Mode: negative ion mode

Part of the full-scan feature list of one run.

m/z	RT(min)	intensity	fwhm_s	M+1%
116.003	4.99	2.1e1	5	-
1110.073	4.99	1.7e1	6	-
816.019	4.99	1.4e1	5	-
539.108	4.99	1.4e1	4	-
419.989	4.99	1.3e1	4	-
1098.106	4.99	1.2e1	3	-
748.048	5.00	3.7e1	5	-
135.046	5.00	1.8e1	5	-
1092.095	5.00	1.7e1	4	-
463.939	5.01	5.0e1	10	-
187.942	5.01	4.4e1	5	-
1124.076	5.01	2.3e1	5	-
828.004	5.01	1.8e1	4	-
700.116	5.01	1.7e1	6	-
480.970	5.01	1.1e1	5	-
456.003	5.01	2.5e1	2	-
1179.274	5.03	3.9e1	3	72
875.988	5.03	7.1e0	3	-
563.142	5.04	4.2e1	4	-
807.307	5.04	2.6e1	5	-
151.044	5.04	9.1e0	4	-
137.007	5.05	3.5e1	6	-
103.920	5.05	1.0e1	11	-
619.103	5.07	2.4e1	4	-
203.078	5.07	1.1e1	6	-
577.162	5.08	4.6e1	6	-
505.134	5.08	3.2e1	3	-
119.050	5.10	4.2e1	4	-
733.072	5.10	2.0e1	3	-
805.294	5.10	5.1e0	4	-
438.999	5.11	2.0e1	4	-
206.972	5.12	1.3e1	5	-
492.096	5.12	1.4e1	3	-
593.188	5.12	1.1e1	6	-
395.005	5.12	6.1e0	4	-
591.168	5.13	5.4e1	5	-
409.184	5.13	5.4e1	4	-
427.195	5.13	4.2e1	4	-
610.093	5.13	2.1e1	4	-
189.019	5.13	1.2e1	5	-
699.099	5.13	7.1e0	4	-
467.968	5.13	6.1e0	4	-
415.185	5.14	2.1e1	5	-
358.027	5.14	8.1e0	6	-
731.058	5.16	5.1e1	6	-
471.212	5.16	1.2e1	4	-
537.326	5.17	1.4e1	6	-
503.142	5.17	1.0e1	4	-
725.149	5.17	9.1e0	3	-
208.030	5.17	7.1e0	3	-
249.134	5.18	2.0e1	4	-
761.283	5.18	1.1e1	5	-
434.050	5.18	4.3e1	3	-
535.314	5.18	2.4e1	12	-
483.987	5.18	1.9e1	10	-
103.924	5.18	9.1e0	6	-
162.984	5.18	8.1e0	5	-
805.312	5.18	7.1e0	5	-
183.017	5.19	1.5e1	6	-
353.105	5.19	1.5e1	3	-
754.215	5.19	1.4e1	3	-
161.045	5.19	1.3e1	3	-
179.069	5.19	1.1e1	6	-
578.151	5.20	3.8e1	4	-
235.098	5.20	2.9e1	5	-
102.951	5.20	2.2e1	6	-
146.937	5.22	1.4e1	8	-
779.313	5.22	1.1e1	6	-
751.689	5.22	8.1e0	4	-
823.313	5.23	2.1e1	7	-
102.945	5.23	1.9e1	11	-
561.116	5.23	1.7e1	7	-
665.139	5.23	1.4e1	5	-
145.927	5.23	9.1e0	5	-
762.240	5.23	8.1e0	3	-
439.014	5.23	7.1e0	5	-
979.329	5.24	1.0e1	5	-
173.871	5.25	1.1e1	3	-
821.318	5.25	1.0e1	6	-
121.030	5.27	4.4e1	6	-
554.070	5.27	1.7e1	2	-
579.019	5.27	1.1e1	3	-
711.114	5.27	7.2e0	11	-
414.096	5.28	2.7e1	4	-
731.223	5.28	2.4e1	7	-
517.144	5.28	1.3e1	4	-
535.010	5.28	1.0e1	4	-
162.984	5.28	8.1e0	5	-
790.220	5.29	4.1e1	6	-
753.226	5.29	2.9e1	5	-
115.923	5.29	1.3e1	7	-
103.920	5.29	1.1e1	9	-
809.291	5.29	1.0e1	7	-
745.301	5.30	5.4e1	5	-
730.056	5.30	3.3e1	4	-
533.016	5.30	3.1e1	4	-
746.315	5.30	2.1e1	4	-
578.010	5.30	1.4e1	4	-
615.214	5.30	1.4e1	3	-
776.254	5.31	1.0e1	3	-
634.072	5.32	2.6e1	3	-
759.241	5.32	2.5e1	4	-
535.143	5.32	2.5e1	5	-
468.061	5.32	1.0e1	4	-
128.928	5.32	8.1e0	3	-
195.065	5.33	2.0e1	4	-
635.061	5.33	1.8e1	4	-
503.168	5.33	7.6e0	4	-
625.129	5.33	6.1e0	5	-
235.098	5.34	4.5e1	3	-
457.200	5.34	1.6e1	4	-
794.325	5.34	9.9e0	5	-
306.080	5.34	7.1e0	4	-
777.338	5.34	5.2e1	5	-
558.220	5.34	4.3e1	6	-
797.273	5.34	1.9e1	5	-
178.974	5.34	8.5e0	3	-
164.042	5.34	8.1e0	6	-
952.315	5.34	7.1e0	4	-
757.221	5.35	3.7e1	3	-
704.269	5.35	1.3e1	4	-
798.243	5.35	1.0e1	2	-
427.100	5.38	2.4e1	6	-
731.042	5.38	1.6e1	4	-
762.273	5.38	1.5e1	4	-
743.251	5.38	1.0e1	4	-
427.111	5.39	2.6e1	6	46
183.018	5.39	1.5e1	5	-
114.939	5.39	4.1e0	6	-
439.072	5.40	1.0e1	3	-
772.118	5.40	1.0e1	4	-
103.917	5.40	1.2e1	6	-
179.103	5.41	2.6e1	4	-
480.072	5.41	1.6e1	2	-
134.985	5.41	9.1e0	4	-
179.108	5.42	3.9e1	4	-
431.194	5.43	1.5e1	5	-
455.111	5.43	1.3e1	5	-
723.150	5.43	1.2e1	3	-
135.117	5.43	9.1e0	7	-
561.125	5.43	8.8e0	4	-
714.255	5.43	8.1e0	8	-
838.336	5.44	8.1e0	6	-
731.055	5.45	1.9e1	4	-
731.226	5.45	9.1e0	4	-
665.110	5.45	8.1e0	6	-
679.139	5.45	2.4e1	7	-
115.917	5.45	1.5e1	4	-
206.971	5.45	1.4e1	4	-
117.928	5.45	1.4e1	14	-
810.015	5.45	6.1e0	6	-
678.138	5.46	2.9e1	3	-
717.113	5.46	2.9e1	2	-
713.243	5.46	2.0e1	4	-
682.379	5.46	8.1e0	6	-
102.948	5.47	2.8e1	15	-
762.020	5.47	1.4e1	6	-
103.919	5.47	1.1e1	4	-
387.142	5.48	2.8e1	4	-
681.356	5.48	2.4e1	7	-
262.855	5.48	7.6e0	4	-
678.136	5.49	2.9e1	13	-
734.074	5.49	1.4e1	2	-
179.071	5.49	4.5e0	3	-
660.266	5.50	1.8e1	6	-
579.301	5.51	7.1e0	4	-
115.921	5.51	2.5e1	8	-
183.010	5.51	1.2e1	5	-
133.014	5.52	2.1e1	13	-
501.168	5.52	1.6e1	4	-
825.339	5.53	1.3e1	6	-
691.090	5.54	1.4e1	4	-
100.932	5.55	9.7e0	7	-
103.915	5.55	9.1e0	3	-
187.099	5.56	1.5e1	2	-
162.984	5.56	1.3e1	5	-
125.877	5.56	5.1e0	5	-
947.334	5.56	4.1e0	4	-
145.932	5.58	1.3e1	5	-
173.873	5.58	1.0e1	7	-
645.251	5.58	9.1e0	6	-
490.090	5.59	5.0e1	5	-
102.951	5.60	2.0e1	4	-
206.973	5.61	1.6e1	5	-
796.293	5.61	5.1e0	4	-
492.083	5.62	1.1e1	6	-
217.869	5.62	7.1e0	5	-
341.093	5.62	3.0e0	5	-
985.369	5.62	3.0e0	7	-
103.919	5.63	1.2e1	9	-
823.337	5.63	9.1e0	5	-
561.333	5.63	6.1e0	4	-
190.936	5.63	6.1e0	4	-
679.143	5.64	1.3e1	6	-
547.256	5.64	4.1e0	4	-
387.166	5.65	3.5e1	6	-
117.930	5.65	1.1e1	8	-
183.011	5.66	1.4e1	5	-
100.927	5.66	9.1e0	7	-
118.992	5.66	6.0e0	5	-
134.867	5.66	4.8e0	4	-
951.309	5.67	5.1e0	3	-
181.125	5.67	2.7e1	5	-
745.251	5.67	1.9e1	5	-
401.139	5.67	6.1e0	6	-
523.354	5.68	2.7e1	3	-
931.253	5.68	1.4e1	3	-
577.313	5.68	1.0e1	6	-
676.063	5.68	9.1e0	5	-
427.168	5.69	1.9e1	5	-
162.983	5.69	1.1e1	7	-
112.984	5.70	2.5e1	7	-
441.089	5.70	6.1e0	4	-
510.099	5.71	2.8e1	5	-
101.942	5.71	9.1e0	5	-
173.873	5.72	1.3e1	3	-
164.045	5.72	5.1e0	4	-
677.126	5.72	5.0e1	6	-
587.157	5.72	3.9e1	5	-
102.951	5.72	2.5e1	5	-
607.154	5.73	1.3e1	4	-
595.162	5.73	1.2e1	3	-
753.225	5.73	8.9e0	4	-
475.163	5.73	8.1e0	6	-
735.088	5.73	8.1e0	5	-
594.184	5.74	3.1e1	4	-
575.126	5.74	2.4e1	5	-
734.099	5.74	2.2e1	7	-
708.121	5.74	1.7e1	7	-
808.036	5.74	1.5e1	6	-
146.936	5.74	1.4e1	5	-
462.094	5.75	5.5e1	6	-
546.105	5.75	2.0e1	5	-
695.090	5.75	1.8e1	4	-
133.014	5.75	1.5e1	6	-
205.051	5.75	9.1e0	5	-
854.018	5.75	5.1e0	4	-
708.101	5.76	2.4e1	4	-
133.010	5.76	1.1e1	4	-
718.077	5.76	9.7e0	4	-
101.930	5.76	6.9e0	3	-
808.316	5.77	2.5e1	5	-
690.103	5.77	2.4e1	3	-
115.919	5.77	2.0e1	7	-
717.094	5.78	2.6e1	5	-
693.105	5.78	2.5e1	4	-
174.880	5.78	1.0e1	8	-
118.995	5.78	4.1e0	5	-
694.095	5.79	1.2e1	5	-
779.292	5.80	1.6e1	9	-
100.930	5.80	1.1e1	4	-
128.928	5.80	4.4e0	4	-
102.947	5.81	2.6e1	5	-
162.979	5.81	1.0e1	5	-
780.329	5.81	8.1e0	4	-
853.284	5.82	1.2e1	4	-
577.343	5.83	1.2e1	4	-
520.062	5.83	1.0e1	6	-
523.340	5.83	2.5e1	3	-
554.114	5.83	1.5e1	4	-
100.933	5.83	1.4e1	4	-
554.104	5.85	1.6e1	6	-
758.238	5.85	1.3e1	4	-
134.987	5.85	1.2e1	13	-
115.923	5.86	2.1e1	3	-
134.991	5.86	8.1e0	13	-
179.107	5.86	7.1e0	4	-
125.873	5.87	8.1e0	5	-
621.164	5.87	6.1e0	8	-
462.068	5.87	5.1e0	4	-
217.864	5.88	7.1e0	6	-
894.280	5.88	7.1e0	3	-
102.949	5.89	2.7e1	6	-
103.919	5.89	1.8e1	6	-
546.113	5.89	1.6e1	5	-
117.931	5.89	1.2e1	3	-
178.977	5.89	1.1e1	5	-
173.868	5.89	1.1e1	7	-
174.873	5.89	1.0e1	2	-
465.101	5.90	1.4e1	4	-
535.313	5.90	8.4e0	5	-
787.231	5.91	1.9e1	5	-
835.330	5.92	2.5e1	3	-
852.327	5.92	1.6e1	3	-
837.306	5.92	1.4e1	3	-
491.118	5.93	2.3e1	5	-
559.311	5.93	5.1e0	5	-
960.291	5.94	2.2e1	4	-
519.316	5.94	4.4e1	6	-
196.886	5.96	1.1e1	3	-
518.079	5.97	4.2e1	8	-
115.920	5.97	3.2e1	10	-
534.035	5.97	3.0e1	3	-
573.030	5.98	5.2e1	7	-
248.846	5.98	4.9e1	5	-
226.879	5.98	3.1e1	7	-
1044.110	5.98	2.0e1	4	-
428.102	5.99	5.0e1	6	-
557.063	5.99	4.7e1	6	-
152.893	5.99	4.1e1	5	-
980.182	5.99	1.9e1	4	-
259.012	5.99	1.8e1	6	-
184.863	5.99	1.3e1	4	-
1184.420	5.99	1.0e1	2	-
566.000	5.99	9.1e0	4	-
248.849	6.00	4.9e1	7	-
984.256	6.00	2.9e1	3	-
1122.356	6.00	1.9e1	5	-
1042.120	6.00	1.6e1	5	-
1078.053	6.00	1.3e1	3	-
509.095	6.00	6.1e0	5	-
993.186	6.00	4.5e1	6	-
1488.246	6.00	4.4e1	4	-
572.042	6.00	3.7e1	6	-
626.997	6.00	3.4e1	6	60
521.003	6.00	1.4e1	6	-
563.032	6.00	1.3e1	6	-
559.030	6.00	1.2e1	4	-
474.094	6.01	4.2e1	7	-
1001.268	6.01	2.9e1	5	-
602.978	6.01	2.4e1	5	-
290.991	6.01	2.2e1	5	-
1017.171	6.01	2.1e1	6	-
927.177	6.01	9.1e0	3	-
571.031	6.02	5.1e1	5	-
544.096	6.02	2.7e1	5	-
487.121	6.02	1.7e1	7	-
533.020	6.02	1.2e1	5	-
479.903	6.02	1.1e1	4	-
353.101	6.03	4.3e1	8	-
1015.162	6.03	2.3e1	4	-
564.073	6.03	1.8e1	8	-
1027.124	6.03	1.5e1	6	-
765.387	6.03	1.3e1	6	-
926.157	6.04	2.0e1	3	-
1024.132	6.04	1.9e1	3	-
536.050	6.04	1.7e1	4	-
658.990	6.04	8.6e0	3	-
430.116	6.05	5.2e1	6	-
591.026	6.05	4.5e1	6	-
692.962	6.05	1.4e1	4	-
531.017	6.05	2.2e1	3	-
592.017	6.05	2.1e1	3	-
701.962	6.05	1.8e1	3	-
344.895	6.05	1.4e1	8	-
707.209	6.05	7.1e0	6	-
880.202	6.06	1.7e1	4	-
592.171	6.08	5.1e1	6	-
591.013	6.08	4.9e1	3	-
448.069	6.08	2.7e1	7	-
100.935	6.08	1.5e1	3	-
162.981	6.08	8.9e0	4	-
112.980	6.09	4.1e0	6	-
183.016	6.10	2.0e1	6	-
603.340	6.10	1.4e1	4	-
178.979	6.11	1.2e1	2	-
117.925	6.11	1.0e1	7	-
835.301	6.11	7.1e0	4	-
429.174	6.13	2.5e1	7	-
146.937	6.13	1.6e1	5	-
427.112	6.13	8.1e0	3	-
691.255	6.13	4.1e0	4	-
181.122	6.14	9.7e0	4	-
133.014	6.14	9.1e0	7	-
631.218	6.14	4.1e0	3	-
519.316	6.16	3.4e1	5	-
479.125	6.16	1.3e1	3	-
675.193	6.16	6.1e0	6	-
662.109	6.16	5.1e0	3	-
521.336	6.16	2.7e1	8	-
640.093	6.16	1.3e1	6	-
162.898	6.16	5.1e0	5	-
206.974	6.17	1.2e1	8	-
117.931	6.18	1.7e1	3	-
491.155	6.19	3.4e1	6	-
389.126	6.19	2.9e1	3	21
736.084	6.19	2.1e1	5	-
821.318	6.19	1.6e1	2	-
522.336	6.19	1.2e1	4	-
156.888	6.19	4.1e0	4	-
429.162	6.20	2.0e1	4	-
889.166	6.20	1.4e1	4	-
173.871	6.20	1.3e1	5	-
838.311	6.22	5.1e0	5	-
134.865	6.22	5.1e0	4	-
563.341	6.22	1.0e1	5	-
352.851	6.22	6.3e0	8	-
353.094	6.23	8.1e0	5	-
134.990	6.24	1.3e1	4	-
183.016	6.24	1.3e1	4	-
118.994	6.24	6.2e0	4	-
891.191	6.24	4.1e0	2	-
112.983	6.25	8.1e0	4	-
575.050	6.25	7.1e0	3	-
353.094	6.27	8.1e0	5	-
379.174	6.27	5.1e0	3	-
478.106	6.27	1.6e1	4	-
821.325	6.27	1.4e1	3	-
125.874	6.27	6.3e0	4	-
641.120	6.29	2.8e1	3	-
